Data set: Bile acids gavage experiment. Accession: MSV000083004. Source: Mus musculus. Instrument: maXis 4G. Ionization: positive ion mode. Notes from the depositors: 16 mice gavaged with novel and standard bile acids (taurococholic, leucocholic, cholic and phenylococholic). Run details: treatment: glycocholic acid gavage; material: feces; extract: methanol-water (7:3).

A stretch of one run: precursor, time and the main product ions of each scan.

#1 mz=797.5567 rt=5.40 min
up to 10%	391.2733	390.2759	389.1868	387.2551	385.3370	383.2064	375.2699	372.2643	335.2271	313.2067	310.2037	301.2207	255.1184	245.1328	233.1708	221.1502	203.1026	196.1371	179.1405	161.1337	147.1148
10 to 40%	389.2603	374.2786	371.2590	356.2635	353.2476
over 40%	373.2714	355.2593

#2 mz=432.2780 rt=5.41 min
10 to 40%	380.2695	372.2847	309.1573	254.0732	253.1903	240.1437	237.1827	233.1806	228.0300	223.1494	215.0114	213.1652	207.1367	203.0019	199.1508	198.0601	197.1319	161.1360	131.0895	109.0922	107.0490
over 40%	432.2754	430.2667	159.1209	147.1204	145.1004	144.0860	105.0691

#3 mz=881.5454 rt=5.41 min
up to 10%	557.1716	496.2733	477.2610	471.2667	415.3149	397.3043	393.2804	390.2729	389.2664	375.2795	293.2177	277.1970	207.1337	187.1574	182.0774	130.0631
10 to 40%	408.2754	407.2799	391.2823	374.2733	371.2570	356.2673	343.2561	195.1350	177.0581
over 40%	373.2669	357.2761	355.2609

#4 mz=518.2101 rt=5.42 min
up to 10%	516.3240	464.2775	431.2708	395.1319	375.1123	353.0952	347.1084	283.1380	215.1206	201.1600	197.1367	197.1105	184.0717	177.0544	166.0851	162.0545	145.1006	136.0766
10 to 40%	515.3342	394.1334	164.0700
over 40%	393.1215

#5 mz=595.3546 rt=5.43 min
up to 10%	593.3387	550.2927	517.1934	343.1648	304.1656	239.0864	230.1137	211.0911	205.1026	204.0834	188.0679	161.1335	133.1022	95.0869	86.0991
10 to 40%	351.1638	344.1670	323.1728	303.1668	256.0923	228.0963	210.0945	181.1096
over 40%	238.0851	180.1013

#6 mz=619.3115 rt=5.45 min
10 to 40%	558.0165	522.2667	522.2454	504.2471	477.9883	476.2455	475.9962	455.9887	415.9718	413.9583	393.9599	373.9606	364.2224	352.9333	329.0637	314.1519	275.1980	267.1662	255.0878	238.0834	230.0666	227.0998	204.9767	192.0412	177.0585	140.0665
over 40%	619.3089	540.0043

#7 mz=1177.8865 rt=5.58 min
up to 10%	786.6022	785.5886	376.2919	359.2871
10 to 40%	375.2898	358.2791
over 40%	357.2767

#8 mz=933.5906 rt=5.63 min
up to 10%	620.3143
10 to 40%	619.3326	618.3323	616.3093	615.3158	315.1666	313.1498
over 40%	617.3278

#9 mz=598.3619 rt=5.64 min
up to 10%	304.1717
10 to 40%	303.1695	181.1048
over 40%	180.1014

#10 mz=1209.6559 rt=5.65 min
up to 10%	313.1538
10 to 40%	619.3433	618.3279	616.3170
over 40%	617.3282	615.3129

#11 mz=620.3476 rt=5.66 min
up to 10%	558.0178	492.2475	477.9913	148.0721	146.0580
10 to 40%	618.3313	617.3307	540.0067	327.1661	326.1527	316.1689	314.1541	230.0407	203.0859
over 40%	325.1507	315.1656	313.1519	202.0837

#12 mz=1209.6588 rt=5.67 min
up to 10%	325.1512	313.1523
10 to 40%	619.3409	618.3293
over 40%	617.3303	616.3167	615.3157

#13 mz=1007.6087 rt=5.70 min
up to 10%	672.2665	620.3427	597.3661	559.3370	516.3293	512.2434	510.2488	471.3073	457.3582	456.3219	413.1996	381.2200	314.1473	313.1450	303.1691	215.0781	163.0573
10 to 40%	618.3352	616.3093	325.1440	208.0576
over 40%	619.3394	617.3240	615.3110

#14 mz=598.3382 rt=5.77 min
up to 10%	355.2606	209.0634	182.1043	163.0564	124.0762
10 to 40%	303.1673	208.0584	190.0487	181.1035
over 40%	180.1004	162.0538

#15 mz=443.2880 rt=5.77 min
up to 10%	389.2598	277.1464	245.0531	235.1587	231.1330	223.1602	204.0084	190.1711	189.1369	187.0810	185.1347	177.1246	176.1490	175.1093	174.1390	171.1105	166.0698	159.1163	147.0731	145.1004	141.0685	131.0857	109.1034	107.0861	95.0878	85.0233
10 to 40%	235.1005
over 40%	443.2846

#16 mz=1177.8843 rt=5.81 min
up to 10%	784.4415	749.5862	415.2747	396.3151	394.3068	391.2910	373.2682	359.2123	337.2385	299.1657	247.0594	148.0477
10 to 40%	376.2888	358.2807
over 40%	375.2851	357.2758

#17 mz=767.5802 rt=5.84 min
up to 10%	375.2782	356.2633	340.2689	309.2522	261.1890	247.1703	215.1866	207.1334	163.1482	161.1232	149.1316	135.1182
10 to 40%	373.2686	358.2748	355.2602	339.2676	279.2298
over 40%	357.2750

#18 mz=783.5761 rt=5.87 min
up to 10%	375.2841	358.2788	310.2611
10 to 40%	392.2855	374.2753	357.2767	356.2632	337.2514	309.2552
over 40%	391.2822	373.2717	355.2609

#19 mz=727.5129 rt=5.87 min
up to 10%	414.2670	413.2603	373.2686	334.2010	333.1934
10 to 40%	339.2454	338.2338	335.2147
over 40%	337.2319

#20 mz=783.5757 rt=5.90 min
up to 10%	339.2669	337.2557	310.2590	221.1550
10 to 40%	392.2849	391.2794	375.2856	374.2752	358.2844	356.2650	309.2545
over 40%	373.2723	357.2759	355.2599

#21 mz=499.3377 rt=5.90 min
up to 10%	497.2541	483.3091	313.1113	283.2021	260.1347	237.1026	213.1661	213.1244	201.1227	193.1182	185.1273	184.0456	172.0391	169.1043	165.0865	147.0775	135.1141	133.1052	111.0295	107.0476	95.0849
10 to 40%	497.3189	203.1372	166.1581	149.0957	126.0188	93.0707
over 40%	499.3347

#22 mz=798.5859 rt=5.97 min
up to 10%	483.3020	437.1903	414.2660	409.3112	409.2466	408.2333	406.2885	392.2831	372.2714	356.2574	337.2314	317.1840	309.2577	297.2406	180.0986	145.0993
10 to 40%	411.2448	408.3082	389.2697	374.2769	371.2558
over 40%	413.2673	391.2822	373.2734	355.2569

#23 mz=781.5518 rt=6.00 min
up to 10%	439.1996	438.1472	394.2531	393.2892	393.2629	390.2745	389.2686	372.2696	367.2059	363.2176	349.1508	325.2587	317.2212	301.9418	86.0994
10 to 40%	391.2823	391.2397	374.2792	371.2594	357.2766	356.2626	337.2520	313.2091	184.0708
over 40%	438.1994	437.1902	373.2744	355.2608

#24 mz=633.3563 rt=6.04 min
up to 10%	502.2501	411.2577	229.0974	217.1346	209.1302	199.1501	185.1339	183.1111	181.0984	175.1502	171.1183	164.0382	159.1186	155.0546	148.0067	144.1057	134.0251	131.0877	130.0488	129.0717	122.0291	121.1008	119.0863	105.0706	93.0708	91.0552
10 to 40%	130.0846
over 40%	633.3561

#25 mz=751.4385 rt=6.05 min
up to 10%	355.2580	262.2218	177.0465	137.1332	119.0840
10 to 40%	439.1970	438.1930
over 40%	437.1921

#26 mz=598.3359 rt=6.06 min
up to 10%	209.0626	192.0645	191.0513	146.0601
10 to 40%	356.2637	163.0577
over 40%	355.2615	208.0592	190.0489	162.0551

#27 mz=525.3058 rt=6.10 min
up to 10%	488.3128	339.2668	229.1566	215.1763	213.1600	201.1615	150.0571	133.0988	133.0343	104.0574	91.0537
10 to 40%	297.1596	270.1667	269.1619	185.0777
over 40%	184.0750

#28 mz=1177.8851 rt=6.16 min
up to 10%	768.5834	767.5791	393.2971	376.2910
10 to 40%	787.5959	375.2873	358.2806
over 40%	786.5929	785.5898	357.2767

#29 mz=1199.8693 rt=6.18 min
up to 10%	786.5990	785.5953	434.2951	410.3246
10 to 40%	809.5839	433.2915	416.2843
over 40%	808.5798	807.5765	415.2808

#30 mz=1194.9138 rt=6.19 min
up to 10%	767.5816	416.2840	412.3294	376.2943
10 to 40%	808.5746	787.5981	433.2902	411.3275	375.2883	358.2790	357.2776
over 40%	807.5732	786.5934	785.5910	415.2799	410.3247

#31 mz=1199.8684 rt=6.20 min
up to 10%	786.5948	434.2918	410.3250
10 to 40%	809.5801	433.2904	416.2823
over 40%	808.5776	807.5739	415.2789

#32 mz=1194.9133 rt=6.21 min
up to 10%	787.5917	416.2805	376.2885	358.2787
10 to 40%	808.5696	786.5868	433.2887	411.3246	375.2850	357.2750
over 40%	807.5673	785.5884	415.2769	410.3224

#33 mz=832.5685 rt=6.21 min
up to 10%	443.2708	443.2412	442.2835	442.2351	441.2224	439.2727	439.1998	437.2500	423.2663	357.2865	300.2573	216.0625	198.0515	189.0298	165.0486	152.0389	142.0273
10 to 40%	441.2808	438.3573	438.1960	437.1930	422.2690
over 40%	440.2751	299.2569

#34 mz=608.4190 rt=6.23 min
up to 10%	608.4163	606.4143	590.4162	496.2707	478.2751	467.2628	461.2711	449.2558	431.2427	395.2112	359.2691	340.2694	339.2569	305.2188	251.1324	245.2292	229.2017	221.1472	189.1609	178.1212	177.0164	149.1262	148.0615	147.1148	81.0742
10 to 40%	358.2809
over 40%	357.2782

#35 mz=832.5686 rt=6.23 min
up to 10%	444.2119	442.2163	440.2083	439.3677	439.2716	438.2650	437.2645	423.2525	385.3166	383.3134	358.2836	357.2844	198.0553	177.0531
10 to 40%	441.2814	438.3531	437.1886	422.2664	379.2246	300.2578
over 40%	440.2750	299.2570

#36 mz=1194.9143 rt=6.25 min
up to 10%	806.5630	787.5972	416.2845	412.3306	376.2948	358.2818
10 to 40%	808.5769	805.5613	786.5953	433.2899	414.2673	411.3270	409.3114	375.2877	357.2765
over 40%	807.5725	785.5908	415.2794	413.2649	410.3243	408.3093

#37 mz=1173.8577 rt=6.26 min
up to 10%	784.5792	783.5756	393.2975	376.2908
10 to 40%	786.5954	767.5808	358.2798
over 40%	785.5920	375.2869	357.2763

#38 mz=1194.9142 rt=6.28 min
up to 10%	805.5591	787.5996	416.2832	414.2684	409.3164	358.2812
10 to 40%	808.5771	786.5990	785.5906	433.2903	411.3282	408.3083	375.2881	357.2785
over 40%	807.5769	415.2801	413.2641	410.3238

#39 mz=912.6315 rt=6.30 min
up to 10%	522.3428	185.0735
10 to 40%	521.3393
over 40%	520.3390	184.0727

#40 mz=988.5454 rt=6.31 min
up to 10%	599.3589	596.3755	596.2365	595.2450	593.3491	564.3303	517.2947	497.2885	479.2560	463.2696	461.2480	460.2521	208.0609	193.0694	174.0553
10 to 40%	594.2353	583.3434	514.2734	499.2862	496.2722	481.2707	480.2733	478.2615	462.2660	355.2618
over 40%	582.3419	498.2875	192.0646

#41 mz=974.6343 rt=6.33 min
up to 10%	604.3204	582.3414	356.2623	174.0572
10 to 40%	355.2599	193.0665
over 40%	192.0648

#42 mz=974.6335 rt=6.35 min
up to 10%	604.3235	582.3380	564.3275	356.2652	174.0533
10 to 40%	355.2604	193.0677
over 40%	192.0648

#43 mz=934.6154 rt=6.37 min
up to 10%	544.3262	104.1080
10 to 40%	543.3225	483.2483
over 40%	542.3188

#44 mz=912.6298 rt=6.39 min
up to 10%	542.3170	522.3405	104.1079
10 to 40%	521.3448	184.0733
over 40%	520.3384

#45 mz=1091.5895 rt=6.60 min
up to 10%	1091.6036	662.1936	611.2608	589.2888	569.3386	542.2427	538.2878	480.2668	460.2442	457.1524	433.2497	215.1284	104.1101
10 to 40%	518.3218	498.3455
over 40%	497.3394	496.3339

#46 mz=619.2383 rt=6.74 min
up to 10%	413.2531	397.2650	259.9257
10 to 40%	617.4125	617.3787	558.0165	539.2827	538.2709	521.2662	504.2596	503.2517	486.2226	477.9917	413.9762	396.2614	362.1447	337.2529	290.0014	277.0878	184.0723	165.0859
over 40%	539.9996	520.2620	502.2573	485.2553	484.2480	395.2540	148.0035

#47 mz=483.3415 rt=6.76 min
up to 10%	481.3250	481.2831	465.2952	373.2319	358.2849	337.2528	327.2354	309.3068	308.2941	240.1004	237.1373	211.1522	192.1560	184.0103	180.0989	175.1490	163.1574	163.0937	149.0989	143.0936	128.0190	121.1060	86.0980
10 to 40%	480.3382	184.0721	181.0256	104.1078
over 40%	483.3421

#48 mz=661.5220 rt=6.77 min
up to 10%	543.2504	298.2411	243.2085	223.1676	173.1256	151.1470	151.1156	138.1385	123.1144	109.1014	95.0887
10 to 40%	542.2462	297.2430	280.2344	261.2185
over 40%	279.2315

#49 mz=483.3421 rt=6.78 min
up to 10%	481.3260	480.2908	464.2748	332.2193	318.2186	309.2943	308.2938	298.2640	274.1094	255.2033	240.0912	203.1449	190.1383	189.1038	185.1329	183.0978	178.0946	149.0932	137.1345	126.0334	107.0877	105.0678	96.0939	91.0557
10 to 40%	184.0725	124.9964	104.1082
over 40%	483.3398

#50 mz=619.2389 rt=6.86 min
up to 10%	537.2360	329.9626
10 to 40%	617.3829	558.0244	538.2795	521.2585	504.2465	503.2593	485.2541	477.9966	475.9861	465.2645	455.9834	415.9681	413.9717	396.2595	377.2359	338.2542	291.9345	289.9401	230.0489	169.0862
over 40%	540.0020	520.2702	502.2582	484.2427	395.2536	148.0043

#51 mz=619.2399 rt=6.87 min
up to 10%	338.2485	293.2058
10 to 40%	558.0189	538.2769	521.2787	504.2575	503.2581	485.2531	475.9871	465.2714	455.9738	396.2579	393.9771	378.2471	377.2464	321.2317	320.2403	319.2395	291.9350	235.1610	149.9981	140.0672
over 40%	540.0026	520.2677	502.2638	484.2445	395.2528	148.0043
